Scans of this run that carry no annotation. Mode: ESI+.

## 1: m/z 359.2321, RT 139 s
(100.111 27)|(191.153 31)|(202.105 80)|(209.165 44)
(211.111 34)|(237.142 184)|(246.148 999)|(247.113 31)
(249.158 54)|(265.122 240)|(266.123 27)|(283.133 188)
(301.145 133)|(311.125 44)

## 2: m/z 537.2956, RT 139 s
(249.156 54)|(265.120 153)|(266.122 23)|(283.131 157)
(301.142 65)|(302.147 33)|(311.127 999)|(312.131 116)
(313.130 25)|(329.138 370)|(330.142 69)|(491.289 178)
(492.294 51)|(493.290 20)

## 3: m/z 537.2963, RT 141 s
(249.157 110)|(265.122 219)|(266.121 32)|(283.133 155)
(293.117 26)|(301.146 111)|(311.128 999)|(312.130 78)
(313.134 44)|(315.115 30)|(329.137 424)|(330.141 72)
(491.281 97)|(492.296 80)

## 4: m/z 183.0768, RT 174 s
(82.982 88)|(98.975 190)|(100.990 810)|(113.035 85)
(117.038 160)|(119.002 254)|(124.989 61)|(126.043 177)
(139.050 257)|(140.959 100)|(143.000 162)|(145.016 999)
(161.064 229)|(163.028 403)

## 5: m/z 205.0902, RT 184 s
(100.990 608)|(115.005 64)|(117.038 136)|(119.001 83)
(124.990 90)|(126.043 119)|(139.050 338)|(143.001 121)
(145.016 999)|(161.063 322)|(163.027 450)|(181.040 66)
(183.076 106)|(189.043 727)

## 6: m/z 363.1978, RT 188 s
(188.915 38)|(361.182 793)|(363.197 999)

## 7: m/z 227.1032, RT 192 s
(100.991 449)|(117.037 91)|(119.001 113)|(126.043 162)
(139.050 355)|(143.000 105)|(145.016 999)|(161.064 387)
(163.027 437)|(183.077 202)|(189.043 720)|(205.089 192)
(207.053 391)|(227.102 111)

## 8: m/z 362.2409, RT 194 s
(362.241 999)

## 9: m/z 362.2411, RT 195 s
(362.241 999)

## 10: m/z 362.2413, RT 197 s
(362.240 999)

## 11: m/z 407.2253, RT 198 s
(405.209 999)|(407.225 321)

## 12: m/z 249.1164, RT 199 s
(100.991 344)|(119.001 116)|(139.052 189)|(145.017 999)
(152.059 80)|(161.064 529)|(163.027 560)|(183.077 198)
(189.043 946)|(205.090 280)|(207.054 414)|(227.103 388)
(233.069 992)|(249.115 304)

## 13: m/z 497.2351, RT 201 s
(437.234 215)|(438.235 40)|(495.241 999)|(495.327 23)
(497.238 218)

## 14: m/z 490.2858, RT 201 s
(103.038 999)

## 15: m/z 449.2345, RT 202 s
(89.058 28)|(449.236 999)

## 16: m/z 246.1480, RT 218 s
(148.006 113)|(165.033 79)|(166.017 77)|(174.103 103)
(183.044 63)|(184.027 68)|(201.127 121)|(210.130 72)
(215.132 89)|(219.133 204)|(224.139 88)|(228.137 732)
(237.143 999)|(246.148 371)

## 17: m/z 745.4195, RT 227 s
(133.085 8)|(745.420 999)

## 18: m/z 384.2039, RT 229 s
(89.059 190)|(103.048 43)|(133.083 96)|(177.111 134)
(189.043 43)|(196.085 44)|(233.071 64)|(381.694 55)
(384.203 999)

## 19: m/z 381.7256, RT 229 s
(89.060 999)|(133.085 662)|(145.016 345)|(189.045 782)
(240.112 309)|(365.148 345)

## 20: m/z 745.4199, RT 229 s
(133.084 43)|(705.993 29)|(745.420 999)

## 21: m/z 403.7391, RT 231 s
(89.059 999)|(133.085 778)|(144.077 198)|(177.111 457)
(189.042 260)|(196.085 227)|(207.054 178)|(218.099 230)
(233.069 517)|(240.111 242)|(251.080 170)|(277.094 330)
(321.120 173)|(381.195 388)

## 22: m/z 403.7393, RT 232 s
(89.060 705)|(133.085 999)|(145.017 213)|(177.112 525)
(189.042 582)|(196.082 333)|(207.053 199)|(218.095 207)
(233.069 374)|(262.125 349)|(277.095 426)|(321.116 204)
(365.144 192)|(381.197 343)

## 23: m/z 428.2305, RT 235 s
(89.059 107)|(133.084 48)|(177.110 65)|(189.039 23)
(196.086 26)|(218.097 23)|(233.070 46)|(277.099 41)
(293.143 20)|(403.712 31)|(425.220 87)|(425.722 89)
(426.221 24)|(428.229 999)

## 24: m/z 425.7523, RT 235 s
(89.060 999)|(102.067 102)|(133.085 611)|(134.087 133)
(144.077 220)|(177.111 402)|(201.106 189)|(218.097 211)
(221.135 190)|(233.068 287)|(262.126 147)|(277.097 234)
(403.214 199)|(409.171 129)

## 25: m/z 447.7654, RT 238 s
(89.061 317)|(133.086 999)|(144.075 185)|(177.110 578)
(178.116 343)|(188.102 139)|(196.085 139)|(221.136 160)
(233.067 396)|(240.109 307)|(251.079 286)|(277.095 331)
(446.228 134)

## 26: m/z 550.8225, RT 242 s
(89.060 609)|(133.084 999)|(177.111 372)|(349.182 359)
(393.206 400)|(405.206 348)|(437.233 480)|(449.231 356)
(481.261 612)|(493.260 342)|(494.263 307)|(525.290 433)
(528.281 248)|(537.290 315)

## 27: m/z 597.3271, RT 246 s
(89.060 30)|(133.085 35)|(349.183 13)|(393.208 19)
(437.234 26)|(449.233 13)|(481.263 34)|(525.290 28)
(537.286 19)|(569.315 18)|(594.318 96)|(594.821 62)
(595.323 34)|(597.327 999)

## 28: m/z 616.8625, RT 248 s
(89.060 261)|(133.085 560)|(177.112 167)|(331.952 148)
(393.212 145)|(393.970 174)|(437.235 146)|(455.988 241)
(475.995 154)|(477.990 358)|(481.261 145)|(540.006 999)
(558.015 377)|(569.314 188)

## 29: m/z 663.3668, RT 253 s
(89.060 148)|(131.068 22)|(133.085 243)|(175.097 19)
(177.111 104)|(221.138 26)|(437.233 21)|(481.260 22)
(525.291 29)|(569.316 19)|(660.359 83)|(660.861 64)
(661.367 32)|(663.366 999)

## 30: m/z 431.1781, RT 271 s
(124.937 137)|(145.120 7)|(185.114 43)|(287.063 134)
(288.064 11)|(375.115 6)|(425.159 12)|(429.151 10)
(431.177 999)

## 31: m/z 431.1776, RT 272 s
(124.937 139)|(185.115 34)|(287.062 132)|(288.067 14)
(425.158 6)|(429.151 7)|(431.177 999)

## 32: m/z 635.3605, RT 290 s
(129.104 38)|(301.192 34)|(633.399 144)|(635.362 999)

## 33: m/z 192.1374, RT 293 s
(65.040 20)|(72.047 26)|(91.053 588)|(92.057 55)
(105.068 20)|(107.050 127)|(108.051 26)|(109.063 75)
(118.065 41)|(119.049 999)|(120.052 126)|(135.043 130)
(192.138 104)

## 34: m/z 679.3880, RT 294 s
(160.078 71)|(199.132 137)|(489.193 60)|(527.152 38)
(545.159 54)|(546.161 59)|(679.388 999)

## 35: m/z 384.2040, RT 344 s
(95.086 69)|(121.029 27)|(137.133 118)|(138.135 44)
(148.038 80)|(149.023 999)|(150.026 72)|(154.159 59)
(165.063 30)|(166.049 168)|(168.859 28)|(284.164 91)
(285.173 32)|(301.189 28)

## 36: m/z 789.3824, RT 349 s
(789.293 32)|(789.386 999)

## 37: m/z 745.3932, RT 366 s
(745.393 999)

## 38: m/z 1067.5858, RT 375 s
(154.162 44)|(301.190 35)|(302.174 49)|(448.221 69)
(449.205 52)|(466.239 58)|(601.384 39)|(602.358 201)
(603.359 102)|(748.406 71)|(766.431 58)|(902.539 87)
(903.548 47)|(1067.588 999)

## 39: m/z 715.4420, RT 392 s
(89.060 48)|(109.099 45)|(133.086 72)|(177.112 52)
(307.264 288)|(308.264 46)|(712.425 52)|(712.918 55)
(715.434 999)

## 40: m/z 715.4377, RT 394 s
(89.060 67)|(95.086 14)|(133.086 83)|(177.113 40)
(307.262 261)|(308.265 82)|(525.278 24)|(537.287 14)
(690.079 15)|(690.406 20)|(712.421 66)|(712.930 39)
(713.435 19)|(715.433 999)

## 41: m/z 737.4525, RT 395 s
(87.043 18)|(89.059 73)|(95.085 15)|(109.101 22)
(131.070 15)|(133.085 96)|(177.110 25)|(307.263 305)
(308.265 49)|(734.439 93)|(734.768 23)|(734.941 48)
(735.445 17)|(737.447 999)

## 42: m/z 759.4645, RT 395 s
(87.045 13)|(89.059 48)|(133.085 79)|(177.112 24)
(221.139 16)|(307.264 284)|(308.265 52)|(309.271 15)
(693.934 13)|(756.451 66)|(756.953 59)|(757.458 37)
(757.952 18)|(759.460 999)

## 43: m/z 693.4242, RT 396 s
(89.057 56)|(109.101 28)|(133.084 114)|(177.112 50)
(245.224 31)|(307.262 316)|(308.264 65)|(646.384 26)
(690.072 80)|(690.410 363)|(690.742 122)|(690.914 70)
(691.080 87)|(693.420 999)

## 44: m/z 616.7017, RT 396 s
(307.263 118)|(311.948 74)|(331.954 156)|(393.970 269)
(413.974 136)|(415.972 130)|(455.987 189)|(475.990 290)
(477.988 407)|(540.005 999)|(558.014 316)|(614.690 104)
(615.024 110)|(616.700 629)

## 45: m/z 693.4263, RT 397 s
(89.059 73)|(133.084 124)|(177.107 45)|(307.263 304)
(308.264 82)|(690.076 127)|(690.415 316)|(690.740 129)
(690.907 114)|(691.079 71)|(693.423 999)

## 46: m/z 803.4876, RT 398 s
(81.069 41)|(89.060 39)|(133.084 93)|(177.114 33)
(307.264 284)|(308.264 60)|(539.276 33)|(583.293 28)
(800.484 67)|(800.986 35)|(801.492 32)|(803.487 999)

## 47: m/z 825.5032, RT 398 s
(89.059 64)|(133.087 57)|(307.263 423)|(308.270 70)
(759.459 95)|(759.979 51)|(822.488 122)|(823.487 202)
(825.498 999)

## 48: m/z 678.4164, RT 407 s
(95.085 29)|(133.087 27)|(177.112 30)|(307.262 178)
(308.267 43)|(551.297 37)|(612.377 118)|(612.880 59)
(675.400 34)|(675.903 45)|(678.415 999)

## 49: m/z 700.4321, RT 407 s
(133.086 114)|(307.262 341)|(308.266 80)|(612.377 90)
(634.392 142)|(634.886 73)|(635.389 58)|(644.015 71)
(700.427 999)

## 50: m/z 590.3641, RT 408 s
(81.072 15)|(89.059 16)|(95.086 23)|(133.086 29)
(177.111 35)|(307.264 116)|(308.264 49)|(392.184 18)
(393.210 17)|(524.331 28)|(587.357 28)|(587.855 24)
(588.854 18)|(590.364 999)

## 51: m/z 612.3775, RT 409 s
(89.059 25)|(121.099 13)|(133.088 38)|(195.122 13)
(307.263 152)|(308.266 62)|(337.208 18)|(343.223 18)
(546.330 26)|(609.366 24)|(609.867 27)|(610.364 32)
(612.375 999)

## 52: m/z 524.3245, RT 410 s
(89.062 138)|(109.102 67)|(133.085 125)|(135.119 55)
(263.235 62)|(307.263 292)|(309.276 67)|(343.229 62)
(521.815 81)|(524.324 999)

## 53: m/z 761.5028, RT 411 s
(307.263 7)|(421.233 14)|(761.503 999)

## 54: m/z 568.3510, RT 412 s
(133.086 43)|(307.261 99)|(308.268 63)|(513.310 29)
(565.328 25)|(565.852 28)|(568.349 999)

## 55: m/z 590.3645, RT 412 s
(307.262 64)|(475.297 52)|(524.326 46)|(527.114 40)
(573.354 31)|(586.401 45)|(587.403 999)|(588.404 223)
(590.361 437)

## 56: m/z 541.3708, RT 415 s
(133.086 36)|(227.199 330)|(228.201 28)|(541.370 999)

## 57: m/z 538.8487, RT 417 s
(89.058 46)|(133.085 76)|(144.076 30)|(196.086 43)
(227.200 999)|(228.202 192)|(233.065 22)|(240.110 29)
(262.123 22)|(333.189 24)|(378.221 22)|(475.286 55)
(483.266 34)|(497.803 28)

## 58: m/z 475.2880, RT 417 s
(89.060 31)|(95.085 15)|(133.085 19)|(152.058 12)
(174.071 17)|(196.085 21)|(218.098 12)|(227.200 631)
(228.203 109)|(229.207 12)|(472.278 35)|(472.780 30)
(473.284 12)|(475.287 999)

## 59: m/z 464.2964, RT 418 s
(89.060 24)|(95.085 16)|(133.085 33)|(177.110 15)
(227.200 999)|(228.204 182)|(229.208 12)|(233.070 46)
(277.095 26)|(333.188 24)|(334.126 15)|(377.212 27)
(439.243 28)|(439.745 13)

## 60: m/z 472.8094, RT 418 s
(89.059 54)|(133.087 19)|(144.074 19)|(161.065 31)
(174.073 63)|(189.043 27)|(196.085 38)|(218.095 20)
(227.200 999)|(228.203 151)|(229.205 25)|(233.071 37)
(277.094 21)|(321.120 21)

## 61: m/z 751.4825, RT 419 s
(227.200 9)|(228.204 6)|(751.483 999)

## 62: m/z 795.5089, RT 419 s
(227.200 13)|(228.204 9)|(795.509 999)

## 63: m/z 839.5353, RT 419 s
(227.201 20)|(228.202 12)|(707.454 15)|(708.455 5)
(839.535 999)

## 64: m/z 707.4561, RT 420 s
(227.200 7)|(707.456 999)

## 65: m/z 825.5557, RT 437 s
(303.233 73)|(825.554 999)

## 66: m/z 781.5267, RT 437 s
(781.530 999)

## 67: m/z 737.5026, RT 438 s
(133.084 8)|(427.213 9)|(737.503 999)

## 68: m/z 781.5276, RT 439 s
(303.237 67)|(354.081 42)|(781.532 999)

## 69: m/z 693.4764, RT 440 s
(693.387 35)|(693.476 999)

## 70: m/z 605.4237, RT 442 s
(605.325 16)|(605.424 999)

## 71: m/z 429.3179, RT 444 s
(311.296 146)|(312.297 30)|(313.302 7)|(429.319 999)

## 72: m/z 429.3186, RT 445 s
(311.293 654)|(312.299 145)|(429.320 999)

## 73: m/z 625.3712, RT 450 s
(331.954 22)|(351.961 14)|(393.971 29)|(413.976 22)
(415.973 19)|(455.987 24)|(475.994 28)|(477.990 51)
(478.990 11)|(540.006 111)|(541.009 25)|(558.017 40)
(622.029 999)|(623.031 260)

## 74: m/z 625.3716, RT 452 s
(331.954 13)|(351.961 12)|(393.971 28)|(413.977 17)
(415.970 18)|(455.989 21)|(475.992 25)|(477.990 53)
(540.006 109)|(541.009 28)|(558.015 38)|(622.029 999)
(623.031 261)

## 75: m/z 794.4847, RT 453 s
(89.058 39)|(123.118 28)|(133.082 60)|(307.261 154)
(308.266 66)|(713.398 39)|(791.475 33)|(794.480 999)

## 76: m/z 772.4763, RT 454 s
(131.070 25)|(133.084 68)|(134.090 30)|(307.260 177)
(308.272 43)|(706.438 25)|(769.419 26)|(769.457 45)
(772.467 999)

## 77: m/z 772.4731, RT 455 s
(89.061 25)|(177.107 31)|(307.264 112)|(308.266 39)
(633.431 28)|(707.435 33)|(772.472 999)

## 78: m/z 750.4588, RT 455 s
(133.085 57)|(307.264 91)|(308.267 44)|(633.433 56)
(634.431 42)|(747.443 38)|(747.479 48)|(750.454 999)

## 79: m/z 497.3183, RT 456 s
(497.319 999)

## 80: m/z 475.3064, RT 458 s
(103.075 79)|(472.295 52)|(475.304 999)

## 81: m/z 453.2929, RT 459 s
(151.082 38)|(453.292 999)

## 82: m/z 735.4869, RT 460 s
(133.084 59)|(305.248 64)|(732.492 47)|(735.486 999)

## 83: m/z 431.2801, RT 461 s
(80.947 101)|(138.985 133)|(311.293 78)|(431.283 999)

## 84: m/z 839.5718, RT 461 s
(103.077 8)|(147.100 7)|(751.454 6)|(837.624 6)
(839.571 999)

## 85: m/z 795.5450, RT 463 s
(795.545 999)

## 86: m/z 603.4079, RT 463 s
(505.353 33)|(600.413 157)|(601.433 33)|(603.408 999)

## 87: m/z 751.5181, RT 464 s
(751.519 999)

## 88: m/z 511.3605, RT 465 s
(185.117 26)|(255.232 52)|(283.262 28)|(287.066 23)
(349.021 36)|(511.360 999)

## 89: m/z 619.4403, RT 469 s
(289.941 14)|(331.952 29)|(351.960 20)|(393.970 49)
(413.976 28)|(415.973 28)|(455.987 44)|(457.981 14)
(475.995 54)|(477.988 90)|(540.005 232)|(541.009 22)
(558.016 81)|(619.439 999)

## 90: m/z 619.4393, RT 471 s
(269.935 25)|(289.942 32)|(331.953 48)|(351.959 40)
(393.970 93)|(413.977 55)|(415.972 58)|(455.987 74)
(475.994 96)|(477.989 169)|(540.006 431)|(541.010 33)
(558.016 156)|(619.439 999)

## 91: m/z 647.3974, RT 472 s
(307.259 88)|(308.258 55)|(354.076 53)|(647.398 999)

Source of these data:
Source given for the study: Marine Sediment
Instrument: impact
Material: marine reef sediment
Method: C18 RP-UHPLC, positive mode, Bruker maXis Impact
Extract: 50% methanol
Dataset: SEED Sediment Samples Dec 2018
